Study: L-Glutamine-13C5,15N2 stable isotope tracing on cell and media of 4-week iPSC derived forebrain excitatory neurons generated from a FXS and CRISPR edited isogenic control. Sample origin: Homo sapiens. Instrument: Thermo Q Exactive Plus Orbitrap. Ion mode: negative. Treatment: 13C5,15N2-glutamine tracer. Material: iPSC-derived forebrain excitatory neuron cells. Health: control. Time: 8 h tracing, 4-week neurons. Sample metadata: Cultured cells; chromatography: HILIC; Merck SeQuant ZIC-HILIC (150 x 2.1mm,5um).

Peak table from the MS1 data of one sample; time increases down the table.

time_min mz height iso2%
7.69 242.067 7.9e4 -
7.69 508.146 7.2e4 -
7.69 251.090 6.7e4 -
7.69 292.104 6.1e4 -
7.70 259.091 1.7e5 -
7.70 383.078 7.7e4 -
7.72 122.063 3.2e5 -
7.72 119.047 2.6e5 -
7.72 135.011 1.4e5 -
7.72 143.070 1.4e5 -
7.72 213.071 1.2e5 -
7.72 307.104 1.2e5 -
7.72 213.186 9.9e4 -
7.72 439.142 6.5e4 -
7.72 412.088 6.4e4 -
7.72 617.219 5.7e4 -
7.74 90.008 3.9e5 -
7.74 147.029 3.6e5 -
7.74 172.062 3.2e5 -
7.74 144.056 2.8e5 -
7.74 187.062 2.7e5 -
7.74 146.071 2.5e5 -
7.74 133.040 2.4e5 -
7.74 463.094 2.4e5 -
7.74 177.077 2.2e5 -
7.74 160.051 2.1e5 -
7.74 173.082 1.7e5 -
7.74 201.077 1.3e5 -
7.74 194.064 1.3e5 -
7.74 119.060 1.3e5 -
7.74 227.107 1.1e5 -
7.74 239.105 1.0e5 -
7.74 164.115 9.9e4 -
7.74 438.143 8.6e4 -
7.74 266.088 7.9e4 -
7.74 238.128 6.9e4 -
7.74 451.107 6.5e4 -
7.74 365.090 5.9e4 -
7.75 455.167 1.4e5 -
7.76 136.050 3.4e5 -
7.76 144.066 3.2e5 -
7.76 508.198 3.0e5 -
7.76 278.088 2.7e5 -
7.76 111.007 2.7e5 -
7.76 183.071 2.4e5 -
7.76 305.104 2.0e5 -
7.76 104.034 1.7e5 -
7.76 146.035 1.6e5 -
7.76 206.066 1.6e5 -
7.76 96.055 1.5e5 -
7.76 194.061 1.4e5 -
7.76 139.050 1.3e5 -
7.76 458.152 1.3e5 -
7.76 277.033 1.3e5 -
7.76 185.082 1.3e5 -
7.76 269.249 1.1e5 -
7.76 462.097 1.1e5 -
7.76 161.082 1.1e5 -
7.76 367.330 9.4e4 -
7.76 516.172 9.3e4 -
7.76 298.156 7.8e4 -
7.77 314.305 9.8e4 -
7.77 382.104 8.6e4 -
7.77 258.076 8.5e4 -
7.77 670.251 7.6e4 -
7.79 417.155 3.0e5 -
7.79 118.056 1.5e5 -
7.79 268.058 1.3e5 -
7.79 704.221 1.2e5 -
7.79 146.054 1.1e5 -
7.79 138.030 1.1e5 -
7.79 533.154 1.1e5 -
7.79 297.244 1.0e5 -
7.79 164.034 8.9e4 -
7.79 455.153 6.6e4 -
7.79 230.068 6.6e4 -
7.79 360.131 7.5e4 -
7.79 488.159 7.3e4 -
7.79 509.202 7.1e4 -
7.81 139.983 4.7e5 -
7.81 151.075 4.5e5 -
7.81 159.067 4.3e5 -
7.81 134.035 4.3e5 -
7.81 236.094 3.3e5 -
7.81 107.024 2.8e5 -
7.81 198.078 2.8e5 -
7.81 114.018 2.4e5 -
7.81 326.188 2.2e5 -
7.81 367.137 1.9e5 -
7.81 125.034 1.9e5 -
7.81 135.055 1.8e5 -
7.81 173.046 1.8e5 -
7.81 226.098 1.6e5 -
7.81 400.165 1.4e5 -
7.81 97.045 1.2e5 -
7.81 123.044 1.2e5 -
7.81 164.038 1.1e5 -
7.81 266.089 8.9e4 -
7.81 191.093 8.0e4 -
7.81 228.065 7.8e4 -
7.81 327.180 6.1e4 -
7.81 257.126 5.8e4 -
7.82 296.102 2.4e5 -
7.82 222.062 2.1e5 -
7.82 524.157 1.0e5 -
7.84 130.050 4.6e5 -
7.84 296.115 3.4e5 -
7.84 283.069 3.3e5 -
7.84 217.082 2.0e5 -
7.84 248.094 1.3e5 -
7.84 164.082 1.3e5 -
7.84 493.159 9.3e4 -
7.84 255.100 7.9e4 -
7.84 312.172 1.4e5 -
7.84 322.112 9.1e4 -
7.84 525.214 6.3e4 -
7.86 339.200 3.3e5 -
7.86 223.096 3.2e5 -
7.86 175.062 3.1e5 -
7.86 170.996 2.5e5 -
7.86 206.083 2.0e5 -
7.86 91.777 1.7e5 -
7.86 294.180 1.4e5 -
7.86 185.027 1.1e5 -
7.86 171.006 9.0e4 -
7.86 417.211 7.6e4 -
7.86 310.114 3.7e5 -
7.86 297.153 3.6e5 -
7.86 238.095 3.5e5 -
7.86 385.116 3.0e5 -
7.86 473.240 1.1e5 -
7.86 402.079 8.4e4 -
7.86 650.240 6.4e4 -
7.88 122.035 4.7e5 -
7.88 163.062 4.3e5 -
7.88 186.078 4.0e5 -
7.88 108.019 3.1e5 -
7.88 265.148 3.0e5 -
7.88 138.066 2.8e5 -
7.88 216.089 2.3e5 -
7.88 93.008 1.9e5 -
7.88 120.037 1.9e5 -
7.88 134.071 1.8e5 -
7.88 349.162 1.8e5 -
7.88 113.034 1.4e5 -
7.88 317.025 1.3e5 -
7.88 236.105 1.2e5 -
7.88 342.120 1.0e5 -
7.88 242.080 9.7e4 -
7.88 260.078 9.2e4 -
7.88 241.084 8.6e4 -
7.88 242.104 8.0e4 -
7.89 467.177 1.5e5 -
7.91 72.016 4.8e5 -
7.91 284.268 3.4e5 -
7.91 462.129 3.4e5 -
7.91 86.032 3.0e5 -
7.91 242.052 2.7e5 -
7.91 205.052 2.3e5 -
7.91 148.990 1.9e5 -
7.91 470.115 1.8e5 -
7.91 176.043 1.6e5 -
7.91 384.119 1.2e5 -
7.91 84.767 1.0e5 -
7.91 340.204 1.0e5 -
7.91 490.978 9.2e4 -
7.91 383.065 9.0e4 -
7.91 126.027 8.8e4 -
7.91 239.087 2.2e5 -
7.91 238.075 1.5e5 -
7.91 575.054 1.0e5 -
7.93 144.037 3.5e5 -
7.93 151.984 2.5e5 -
7.93 141.016 2.4e5 -
7.93 367.074 1.7e5 -
7.93 341.109 1.7e5 -
7.93 248.080 1.7e5 -
7.93 284.061 1.7e5 -
7.93 113.019 1.7e5 -
7.93 267.072 1.4e5 -
7.93 366.878 1.2e5 -
7.93 284.070 1.0e5 -
7.93 367.337 8.1e4 -
7.93 229.540 3.0e5 -
7.93 277.033 1.6e5 -
7.93 417.188 1.5e5 -
7.95 176.059 4.3e5 -
7.95 339.032 3.5e5 -
7.95 162.022 2.9e5 -
7.95 270.136 2.2e5 -
7.95 311.122 2.2e5 -
7.95 303.010 1.8e5 -
7.95 112.015 1.5e5 -
7.95 491.178 1.4e5 -
7.95 221.012 1.3e5 -
7.95 221.154 1.0e5 -
7.95 409.183 1.0e5 -
7.95 280.096 9.9e4 -
7.95 86.000 7.5e4 -
7.95 239.105 7.3e4 -
